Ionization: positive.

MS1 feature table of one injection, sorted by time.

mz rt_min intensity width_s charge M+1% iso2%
186.958 2.82 3.4e1 8 - - -
114.975 2.82 1.0e1 4 - - -
254.088 2.84 3.6e1 3 - - -
132.102 2.86 3.1e1 3 - - -
114.069 2.86 4.1e0 4 - - -
158.007 2.87 1.5e1 4 - - -
145.931 2.88 1.4e1 15 - - -
189.122 2.88 3.5e1 3 - - -
128.953 2.89 4.7e1 9 - - -
347.199 2.89 1.4e1 3 - - -
112.962 2.90 1.2e1 3 - - -
126.963 2.90 5.1e0 3 - - -
116.068 2.91 7.1e0 5 - - -
112.019 2.92 8.1e0 5 - - -
528.089 2.92 6.1e0 3 - - -
113.966 2.93 4.6e1 9 - - -
130.009 2.95 6.1e0 5 - - -
143.967 2.96 9.5e0 6 - - -
111.985 2.97 1.3e1 6 - - -
141.962 2.98 4.6e1 9 - - -
100.510 2.98 1.0e1 10 - - -
131.972 2.98 6.1e0 4 - - -
186.957 2.99 3.5e1 4 - - -
143.962 2.99 1.4e1 5 - - -
322.080 3.00 4.1e0 4 - - -
112.962 3.01 1.5e1 7 - - -
757.184 3.02 3.9e1 8 - - -
115.968 3.07 1.2e1 5 - - -
759.187 3.08 6.1e0 3 - - -
147.040 3.09 4.1e0 3 - - -
116.072 3.10 1.7e1 4 - - -
102.012 3.10 5.1e0 5 - - -
114.969 3.11 1.4e1 6 - - -
102.031 3.11 4.1e0 3 - - -
379.137 3.12 1.3e1 4 - - -
112.016 3.13 1.5e1 3 - - -
145.929 3.13 1.1e1 5 - - -
131.974 3.14 5.1e0 3 - - -
700.159 3.15 3.3e1 6 - - -
156.972 3.15 1.1e1 5 - - -
309.167 3.15 5.1e0 4 - - -
186.957 3.16 3.5e1 8 - - -
288.195 3.17 1.5e1 2 - - -
142.961 3.18 9.2e0 5 - - -
114.964 3.19 9.1e0 5 - - -
130.005 3.19 8.1e0 4 - - -
110.018 3.20 1.3e1 4 - - -
143.958 3.20 9.6e0 9 - - -
886.227 3.20 2.3e1 5 - - -
159.957 3.20 7.1e0 9 - - -
120.084 3.20 6.1e0 5 - - -
530.101 3.21 1.7e1 3 - - -
165.056 3.23 1.6e1 3 - - -
599.158 3.24 3.6e1 3 - - -
237.128 3.25 4.3e1 2 - - -
140.956 3.26 8.1e0 3 - - -
182.979 3.26 7.9e0 9 - - -
111.021 3.27 3.0e1 28 - - -
241.890 3.27 7.1e0 4 - - -
111.983 3.28 1.1e1 5 - - -
186.965 3.29 3.1e1 2 - - -
184.974 3.29 6.1e0 3 - - -
946.230 3.30 1.8e1 3 - - -
112.018 3.30 1.2e1 12 - - -
141.961 3.31 4.3e1 15 - - -
171.068 3.31 2.8e1 2 - - -
158.002 3.31 1.9e1 3 - - -
169.051 3.32 1.4e1 3 - - -
156.965 3.33 1.2e1 5 - - -
171.993 3.33 9.0e0 4 - - -
727.175 3.35 1.2e1 6 - - -
130.010 3.35 9.1e0 7 - - -
328.234 3.35 6.1e0 4 - - -
459.190 3.36 1.8e1 3 - - -
917.238 3.37 1.5e1 3 - - -
145.089 3.37 1.5e1 3 - - -
117.938 3.37 9.9e0 6 - - -
114.093 3.38 2.2e1 2 - - -
599.165 3.39 4.7e1 4 - - -
551.930 3.40 2.3e1 3 3 104 -
568.113 3.40 2.0e1 5 - - -
139.991 3.40 7.1e0 6 - - -
258.883 3.40 4.2e0 5 - - -
114.971 3.41 1.4e1 13 - - -
322.189 3.41 6.1e0 4 - - -
158.003 3.42 1.7e1 9 - - -
100.509 3.42 1.2e1 2 - - -
111.019 3.42 2.9e1 10 - - -
444.207 3.42 1.8e1 3 - - -
111.987 3.42 1.5e1 3 - - -
147.047 3.43 1.5e1 5 - - -
177.056 3.43 6.1e0 5 - - -
141.962 3.44 4.2e1 6 - - -
115.964 3.45 1.4e1 3 - - -
116.073 3.45 6.1e0 7 - - -
788.231 3.46 3.3e1 4 - - -
116.068 3.46 7.1e0 5 - - -
202.953 3.48 6.1e0 10 - - -
130.003 3.48 6.1e0 5 - - -
359.123 3.48 4.1e0 4 - - -
100.510 3.49 1.4e1 9 - - -
114.972 3.49 1.3e1 3 - - -
583.174 3.50 3.6e1 3 - - -
439.120 3.50 9.3e0 6 - - -
110.019 3.51 1.1e1 6 - - -
154.994 3.52 1.1e1 2 - - -
141.960 3.53 3.9e1 3 - - -
115.965 3.53 1.0e1 5 - - -
127.075 3.55 3.4e1 2 - - -
363.107 3.55 2.5e1 2 - - -
145.931 3.55 1.4e1 8 - - -
139.038 3.56 6.1e0 4 - - -
440.194 3.57 1.3e1 2 - - -
112.961 3.58 1.1e1 6 - - -
924.136 3.59 1.7e1 3 2 128 -
1216.207 3.60 4.7e1 2 1 76 -
603.131 3.60 3.9e1 4 - - -
1743.424 3.60 3.7e1 2 - - -
345.226 3.60 9.1e0 4 - - -
100.507 3.60 8.1e0 4 - - -
615.142 3.60 8.1e0 6 - - -
681.078 3.61 4.3e1 3 - - -
338.545 3.61 2.4e1 4 - - -
607.100 3.61 1.5e1 3 - - -
437.168 3.62 1.4e1 5 - - -
645.119 3.63 5.1e0 4 - - -
141.959 3.64 3.6e1 7 - - -
115.964 3.64 1.3e1 3 - - -
727.202 3.65 4.5e1 4 - - -
349.259 3.65 1.2e1 3 - - -
565.151 3.67 1.9e1 3 - - -
130.008 3.67 1.0e1 5 - - -
115.971 3.68 8.1e0 5 - - -
147.046 3.69 2.5e1 4 - - -
280.088 3.69 2.1e1 2 - - -
112.015 3.69 1.4e1 4 - - -
667.517 3.70 5.1e0 5 - - -
158.003 3.70 1.7e1 7 - - -
128.953 3.71 4.5e1 28 - - -
263.133 3.72 1.9e1 4 - - -
186.957 3.73 3.2e1 15 - - -
112.019 3.73 1.2e1 4 - - -
727.197 3.74 3.8e1 4 - - -
111.984 3.74 1.5e1 3 - - -
141.961 3.75 3.9e1 12 - - -
110.018 3.75 1.3e1 7 - - -
169.981 3.75 8.1e0 6 - - -
451.114 3.77 9.1e0 5 - - -
113.966 3.78 4.4e1 5 - - -
131.977 3.78 5.1e0 5 - - -
149.023 3.78 5.1e0 6 - - -
1216.210 3.81 4.7e1 5 1 63 -
675.090 3.81 3.2e1 3 - - -
1794.355 3.81 2.4e1 3 - - -
1744.469 3.81 9.1e0 3 - - -
113.964 3.81 3.3e1 8 - - -
603.129 3.85 4.7e1 7 - - -
338.551 3.85 4.3e1 3 - - -
608.607 3.86 4.3e1 6 2 115 -
629.144 3.86 2.1e1 7 - - -
598.140 3.86 1.8e1 2 - - -
302.205 3.86 1.5e1 2 - - -
114.967 3.86 6.1e0 3 - - -
123.114 3.87 8.1e0 4 - - -
592.605 3.88 3.2e1 3 - - -
1185.248 3.88 1.7e1 5 - - -
618.068 3.89 4.0e1 2 - - -
1184.207 3.89 2.9e1 2 - - -
112.015 3.89 1.3e1 3 - - -
100.509 3.89 7.1e0 4 - - -
901.140 3.90 7.1e0 3 - - -
1176.293 3.91 1.6e1 3 - - -
1785.488 3.92 1.8e1 2 - - -
663.056 3.92 1.5e1 5 - - -
659.142 3.93 1.6e1 4 - - -
627.164 3.94 3.8e1 4 - - -
788.216 3.95 2.0e1 3 - - -
696.086 3.95 8.1e0 4 - - -
177.057 3.96 1.4e1 5 - - -
141.958 3.97 3.0e1 4 - - -
171.996 3.97 9.1e0 10 - - -
640.269 3.97 3.3e1 5 - - -
158.005 3.98 2.2e1 7 - - -
169.980 3.98 9.5e0 10 - - -
156.965 3.98 6.9e0 5 - - -
130.966 3.99 4.6e1 14 - - -
128.949 3.99 2.8e1 4 - - -
417.234 3.99 9.0e0 4 - - -
394.204 4.00 1.0e1 3 - - -
117.936 4.00 7.1e0 3 - - -
406.181 4.02 2.5e1 6 - - -
353.058 4.03 4.7e1 5 - - -
388.047 4.03 3.5e1 3 - - -
186.956 4.03 3.5e1 4 - - -
127.077 4.03 3.0e1 2 - - -
664.079 4.05 4.5e1 2 - - -
100.509 4.05 9.1e0 4 - - -
569.178 4.06 3.8e1 3 - - -
115.965 4.07 8.7e0 8 - - -
728.035 4.08 2.7e1 3 - - -
